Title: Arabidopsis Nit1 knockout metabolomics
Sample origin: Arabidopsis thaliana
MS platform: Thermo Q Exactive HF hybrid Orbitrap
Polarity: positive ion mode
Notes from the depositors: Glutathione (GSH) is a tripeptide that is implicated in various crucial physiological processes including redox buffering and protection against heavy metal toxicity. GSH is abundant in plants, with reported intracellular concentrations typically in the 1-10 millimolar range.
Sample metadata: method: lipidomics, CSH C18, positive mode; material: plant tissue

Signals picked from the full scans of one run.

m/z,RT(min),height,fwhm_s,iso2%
467.279,3.07,5.7e5,2,-
623.453,3.07,4.8e5,2,-
1082.573,3.08,7.3e5,3,-
1091.887,3.08,5.4e5,2,-
311.237,3.09,2.1e6,2,-
214.106,3.09,5.0e5,15,-
450.379,3.10,2.6e6,2,2
607.292,3.10,9.6e5,2,-
579.427,3.10,7.4e5,2,-
379.264,3.10,1.4e6,3,-
599.410,3.10,1.0e6,5,-
415.342,3.10,7.9e5,3,-
363.269,3.10,6.1e5,3,-
433.353,3.10,5.3e5,3,-
557.414,3.11,5.6e5,2,-
741.471,3.11,5.6e5,2,-
146.355,3.11,4.6e5,2,-
584.421,3.12,4.0e6,3,-
567.420,3.12,1.2e6,4,11
437.342,3.12,1.0e6,2,-
535.401,3.12,7.4e5,2,-
624.411,3.12,6.9e5,3,-
302.145,3.12,5.7e5,10,-
810.537,3.13,2.9e6,2,-
413.267,3.13,7.5e5,3,-
757.466,3.13,7.3e5,3,-
242.121,3.13,5.8e5,168,-
441.394,3.13,1.8e6,2,-
481.387,3.13,1.1e6,2,-
636.448,3.13,6.7e5,2,-
341.269,3.13,6.7e5,2,-
641.403,3.13,5.8e5,2,-
396.384,3.13,5.2e5,2,-
513.889,3.13,5.0e5,1,-
489.280,3.14,1.8e6,4,-
479.252,3.14,1.7e6,4,36
754.466,3.14,1.0e6,2,19
788.544,3.14,7.0e5,3,-
811.498,3.15,2.6e6,2,17
214.102,3.15,1.3e6,27,-
